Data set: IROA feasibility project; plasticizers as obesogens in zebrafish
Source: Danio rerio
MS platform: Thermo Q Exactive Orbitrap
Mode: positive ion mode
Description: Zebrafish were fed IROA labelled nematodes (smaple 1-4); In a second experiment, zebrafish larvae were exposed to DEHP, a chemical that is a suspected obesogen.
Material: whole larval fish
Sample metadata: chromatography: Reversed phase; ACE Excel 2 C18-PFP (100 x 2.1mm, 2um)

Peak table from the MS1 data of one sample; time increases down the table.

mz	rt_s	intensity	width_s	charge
90.506	574	6.9e4	5	-
181.122	574	3.8e4	28	-
104.532	574	4.6e4	56	-
102.006	575	9.0e4	8	-
130.159	575	5.3e4	2	-
243.122	575	3.9e4	3	-
99.014	576	6.8e4	3	-
227.128	576	6.1e4	3	-
174.185	577	1.3e5	2	1
471.256	577	8.7e4	3	-
240.193	577	6.4e4	2	-
463.238	577	7.8e4	2	1
228.133	577	4.0e4	3	-
305.123	577	1.8e5	2	1
349.114	577	5.5e4	2	1
179.106	577	5.1e4	4	-
169.086	578	1.2e5	3	1
281.135	578	6.0e4	4	-
89.507	578	1.8e5	2	-
295.151	578	1.1e5	2	1
90.506	578	6.4e4	4	-
341.157	578	3.7e4	5	-
90.521	579	6.4e4	3	-
345.228	579	4.9e4	2	-
109.042	579	5.5e4	83	-
82.019	579	4.0e4	10	-
161.096	580	1.3e5	3	1
109.022	580	9.8e4	72	-
102.532	580	2.1e5	198	-
102.007	580	9.2e4	6	-
147.062	580	1.2e5	17	-
475.236	580	3.6e4	2	-
246.132	581	8.7e4	2	-
251.088	581	6.5e4	3	-
135.554	581	4.6e4	14	-
229.107	582	6.8e4	3	-
102.008	582	8.3e4	2	-
214.122	582	5.3e4	4	-
281.100	582	4.8e4	2	-
295.151	582	2.6e5	2	1
143.106	582	6.3e4	5	-
137.096	582	4.4e4	10	-
325.124	582	4.1e4	4	-
109.101	583	9.9e4	18	-
90.507	583	7.3e4	3	-
125.096	583	5.9e4	10	-
297.167	583	5.5e4	4	-
112.018	583	2.9e5	362	-
255.156	583	1.5e5	4	1
155.106	583	1.3e5	21	-
176.107	583	7.2e4	3	-
134.044	583	4.5e4	2	-
233.174	583	1.9e5	3	1
185.627	583	4.0e4	51	-
250.200	583	4.0e4	3	-
82.022	584	2.0e5	7	-
89.507	584	1.8e5	2	-
325.161	584	1.3e5	3	1
73.532	584	7.4e4	11	-
90.521	584	4.7e4	2	-
253.141	584	6.9e4	3	-
83.037	584	5.9e4	20	-
320.207	584	4.4e4	3	-
90.550	584	8.1e4	6	-
102.062	584	7.2e4	4	-
337.161	584	5.8e4	4	-
155.090	584	5.7e4	2	-
337.126	584	4.9e4	3	-
195.137	584	4.0e4	4	-
111.519	585	3.6e4	40	-
369.189	586	1.1e5	3	1
135.080	586	1.2e5	2	-
149.059	587	1.7e5	2	1
211.097	587	1.7e5	2	1
130.522	587	5.2e4	88	-
185.023	587	1.7e5	142	-
102.007	587	8.5e4	4	-
90.505	587	7.6e4	6	-
73.532	588	6.4e4	2	-
99.014	588	6.9e4	14	-
82.019	588	3.8e4	2	-
106.029	589	5.3e4	74	-
89.507	589	1.8e5	9	-
129.091	589	9.7e4	3	-
197.117	589	5.5e4	4	-
295.151	589	1.5e5	3	1
141.071	589	3.9e4	88	-
157.122	590	7.9e4	3	1
215.127	590	6.2e4	3	-
184.122	590	5.8e4	38	-
173.117	590	7.6e4	6	-
193.973	591	5.0e4	87	-
185.117	592	2.4e5	3	1
162.067	592	1.8e5	2	2
99.014	592	6.7e4	10	-
150.559	592	6.0e4	2	-
121.101	592	3.6e4	3	-
203.127	592	2.5e5	2	1
139.111	592	8.5e4	3	-
90.507	592	6.5e4	14	-
102.007	594	9.5e4	10	-
171.138	594	9.1e4	2	-
153.127	594	6.7e4	2	-
90.502	594	7.4e4	2	-
123.049	594	8.8e4	57	-
369.189	594	5.9e4	4	1
123.116	594	4.3e4	3	-
90.549	595	7.8e4	3	-
102.061	595	9.8e4	25	-
381.187	595	7.8e4	10	1
82.022	595	1.9e5	7	-
83.517	595	6.9e4	6	-
89.507	596	1.8e5	3	-
442.336	596	1.0e5	5	-
141.127	596	4.5e4	7	-
255.121	597	4.7e4	4	-
143.064	597	4.1e4	3	-
447.292	597	4.0e4	5	1
237.109	597	3.9e4	3	-
327.216	597	6.0e4	3	1
263.162	597	1.4e5	3	1
205.158	597	7.5e4	4	1
325.124	597	3.9e4	3	-
223.169	598	2.4e5	4	1
191.104	598	2.1e5	13	1
293.076	598	1.8e5	2	1
349.140	598	6.3e4	2	1
385.183	598	4.4e4	2	-
89.507	599	1.8e5	6	-
222.146	599	5.3e4	7	-
152.016	599	6.5e4	6	-
83.037	599	5.2e4	5	-
220.133	599	3.6e4	2	-
295.150	600	7.7e4	2	-
84.064	600	2.1e5	1	-
186.149	600	5.4e4	19	-
139.018	600	1.7e5	205	-
143.031	600	8.6e4	3	-
140.538	600	7.8e4	3	-
165.550	600	5.3e4	3	-
131.031	600	1.9e5	3	-
326.096	600	1.6e5	3	1
327.192	600	9.6e4	3	-
175.536	600	8.6e4	3	-
140.528	600	4.1e4	1	-
79.520	600	4.0e4	3	-
131.533	600	3.9e4	4	-
132.512	600	1.4e5	3	-
273.075	600	1.2e5	2	-
91.053	600	1.2e5	2	-
413.640	600	1.1e5	2	2
159.530	600	9.0e4	3	-
155.022	600	8.4e4	3	-
143.555	600	7.9e4	3	-
152.036	600	5.8e4	2	-
563.258	600	4.7e4	2	-
221.568	600	4.7e4	2	-
277.027	600	4.6e4	2	-
904.313	600	4.6e4	2	-
182.544	600	4.0e4	2	-
112.037	600	3.8e4	1	-
305.044	601	2.3e5	3	1
357.574	601	1.9e5	2	2
601.208	601	1.9e5	3	-
172.057	601	1.9e5	3	-
201.054	601	1.9e5	2	2
152.561	601	1.8e5	3	2
585.239	601	1.5e5	2	1
194.052	601	1.2e5	2	2
401.100	601	1.2e5	2	1
346.069	601	1.1e5	3	-
118.065	601	1.1e5	2	-
385.606	601	1.1e5	2	2
121.065	601	1.1e5	2	-
108.536	601	1.0e5	2	-
77.038	601	1.0e5	2	-
164.069	601	9.3e4	3	-
501.156	601	9.2e4	2	-
366.084	601	8.4e4	3	-
221.093	601	8.2e4	2	-
629.204	601	7.4e4	2	1
441.671	601	7.0e4	2	2
265.081	601	6.9e4	4	-
323.054	601	5.6e4	3	-
137.060	601	5.5e4	2	-
98.097	601	3.9e4	2	-
109.065	601	3.8e4	1	-
266.032	601	3.7e4	2	-
248.052	601	2.1e5	2	-
141.518	601	1.9e5	2	-
160.550	601	1.7e5	2	-
320.088	601	1.6e5	2	1
208.060	601	1.4e5	2	-
402.131	601	9.5e4	3	1
582.235	601	7.7e4	1	2
379.117	601	6.4e4	4	-
164.047	601	5.7e4	2	-
133.101	601	5.6e4	19	-
445.089	601	5.1e4	2	-
489.081	601	5.0e4	1	-
131.523	601	4.1e4	2	-
238.143	601	3.6e4	2	-
107.049	601	2.1e5	3	1
150.523	601	2.0e5	3	-
361.105	601	1.8e5	3	1
151.112	601	1.7e5	23	-
882.335	601	1.2e5	2	1
113.036	601	1.0e5	4	-
120.056	601	7.6e4	3	-
313.175	601	5.1e4	2	-
84.057	601	4.8e4	3	-
261.054	601	4.8e4	3	-
183.018	601	3.9e4	1	-
377.077	601	3.8e4	3	-
164.028	601	8.4e4	3	-
200.164	601	8.2e4	9	-
105.042	601	7.1e4	4	-
602.208	601	5.5e4	2	-
242.174	601	3.9e4	2	-
169.122	602	1.8e5	21	1
205.097	602	5.4e4	2	-
252.156	602	1.2e5	2	-
209.115	602	8.4e4	3	-
119.086	602	5.7e4	8	-
388.066	602	3.6e4	1	-
230.174	602	2.3e5	2	1
212.164	602	1.5e5	2	1
187.133	603	5.6e4	3	-
100.529	603	4.0e4	3	-
198.710	603	3.8e4	28	-
155.107	603	1.4e5	4	1
162.076	604	2.0e5	2	-
95.044	604	1.1e5	84	-
222.146	604	4.7e4	5	-
90.506	604	6.8e4	3	-
102.063	604	6.2e4	1	-
349.257	604	4.2e4	2	1
82.019	604	4.0e4	3	-
220.133	604	3.7e4	2	-
263.162	604	1.3e5	3	1
116.071	604	4.5e4	20	-
195.161	604	3.7e4	3	-
223.169	605	1.4e5	3	1
216.195	605	1.0e5	2	-
238.177	605	8.0e4	2	-
353.221	605	5.9e4	2	1
342.263	605	3.6e4	2	-
102.005	605	9.1e4	5	-
123.040	605	4.6e4	73	-
158.190	605	4.0e4	3	-
94.546	605	8.9e4	84	-
237.109	605	8.2e4	3	-
73.532	606	7.5e4	12	-
307.091	606	6.9e4	2	-
318.190	606	4.1e4	4	-
89.507	606	1.7e5	5	-
385.182	606	5.7e4	3	1
339.120	606	4.1e4	4	-
162.008	606	4.1e4	50	-
91.524	607	1.1e5	68	-
102.007	607	9.4e4	8	-
90.503	607	7.9e4	5	-
82.022	607	1.9e5	13	-
377.185	607	1.8e5	3	1
295.151	608	7.9e4	3	1
225.112	608	6.4e4	3	1
152.947	608	5.7e4	51	-
83.517	608	7.9e4	12	-
186.019	608	7.2e4	51	-
83.037	609	4.9e4	8	-
162.076	609	1.5e5	2	-
89.507	609	1.6e5	2	-
106.029	609	5.2e4	52	-
256.154	610	4.3e4	2	-
323.145	610	1.5e5	2	1
318.189	610	4.9e4	3	1
339.120	610	4.0e4	2	-
130.509	610	3.8e4	30	-
353.156	610	4.8e4	3	1
70.514	611	4.1e4	12	-
311.145	611	2.0e5	3	1
191.164	611	2.5e5	2	1
381.187	612	5.4e4	3	1
353.193	612	4.2e4	3	-
82.022	612	1.8e5	3	-
99.014	612	6.4e4	15	-
103.031	613	1.3e5	83	-
156.042	613	1.5e5	51	1
82.022	613	1.8e5	3	-
171.138	614	5.3e4	3	-
90.507	614	5.5e4	4	-
369.189	615	8.0e4	3	1
349.257	615	4.6e4	2	-
173.117	615	4.2e4	4	-
337.161	615	5.8e4	3	1
313.162	616	5.6e4	7	1
90.506	616	6.2e4	2	-
70.514	616	3.8e4	10	-
216.195	616	4.7e4	3	-
103.037	617	6.9e4	83	-
89.507	617	1.8e5	7	-
397.183	617	4.5e4	6	-
96.526	617	4.1e4	50	-
82.022	617	1.8e5	2	-
90.506	617	5.9e4	2	-
221.092	618	5.9e4	2	-
295.151	618	5.5e4	4	1
144.992	618	4.5e4	50	-
90.506	619	6.8e4	2	-
239.164	620	4.1e4	5	-
119.086	620	8.7e4	4	-
165.091	620	5.1e4	6	-
147.080	620	4.1e4	4	-
306.190	620	3.6e4	2	1
82.022	621	1.9e5	1	-
500.379	621	1.1e5	5	1
102.006	621	9.9e4	5	-
193.973	621	5.3e4	50	-
211.133	621	5.0e4	6	-
237.147	621	5.2e4	3	-
89.507	622	1.5e5	5	-
227.128	622	5.7e4	3	-
82.022	622	1.9e5	5	-
83.517	622	7.3e4	6	-
353.155	622	4.4e4	3	-
83.037	622	5.0e4	38	-
102.061	623	9.9e4	28	-
90.548	623	7.4e4	14	-
269.135	623	4.2e4	3	-
261.087	623	3.9e4	2	-
381.188	624	8.4e4	6	1
277.129	624	6.9e4	2	1
387.274	624	8.0e4	2	1
90.507	624	6.5e4	3	-
427.264	624	6.4e4	2	1
317.150	624	4.7e4	2	1
291.217	624	1.4e5	4	-
308.243	624	8.0e4	4	-
83.517	624	7.0e4	4	-
313.199	625	9.1e4	5	-
258.169	625	5.9e4	4	1
230.139	625	3.6e4	4	-
89.507	626	1.4e5	2	-
99.014	626	6.2e4	5	-
263.125	626	3.9e4	4	-
90.550	626	6.6e4	3	-
89.507	627	1.5e5	2	-
311.182	627	4.5e4	3	-
82.022	627	1.8e5	11	-
73.532	627	6.8e4	5	-
153.127	627	3.7e4	3	-
217.143	627	1.7e5	2	1
199.133	627	1.1e5	2	1
169.075	627	9.9e4	2	2
369.189	628	1.5e5	3	-
123.080	628	1.7e5	4	-
311.145	628	1.7e5	3	1
102.006	628	8.3e4	2	-
181.122	628	6.9e4	4	1
237.109	628	6.1e4	3	-
144.138	628	3.8e4	3	-
179.106	628	3.6e4	5	-
242.632	629	7.1e4	2	2
306.190	629	3.7e4	3	1
427.264	629	2.9e5	2	1
405.284	629	1.6e5	2	1
222.118	629	6.1e4	2	2
387.274	629	9.0e4	5	-
289.163	629	3.9e4	2	-
295.151	629	5.2e4	3	-
367.237	629	3.7e4	3	-
229.143	630	5.4e4	3	-
70.514	630	3.7e4	17	-
89.507	630	1.5e5	5	-
155.106	630	2.6e5	3	1
102.061	630	7.3e4	4	-
131.533	630	5.5e4	3	-
147.062	630	5.0e4	3	-
173.117	631	5.1e4	4	-
90.507	631	6.5e4	6	-
90.502	631	5.5e4	2	-
88.023	632	1.7e5	3	-
90.505	632	6.6e4	7	-
237.147	632	3.9e4	4	-
385.182	633	4.9e4	4	1
327.177	633	3.7e4	3	-
83.517	633	7.0e4	2	-
369.189	633	1.1e5	5	1
119.086	634	7.3e4	5	-
88.023	634	1.7e5	1	-
183.101	634	4.9e4	8	-
182.599	635	9.5e4	2	-
162.086	635	6.6e4	2	-
141.071	635	3.7e4	63	-
289.247	635	4.9e4	2	-
83.517	635	7.0e4	3	-
121.065	636	4.6e4	15	-
387.274	636	1.6e5	2	1
222.119	636	7.0e4	2	2
422.310	636	5.7e4	2	1
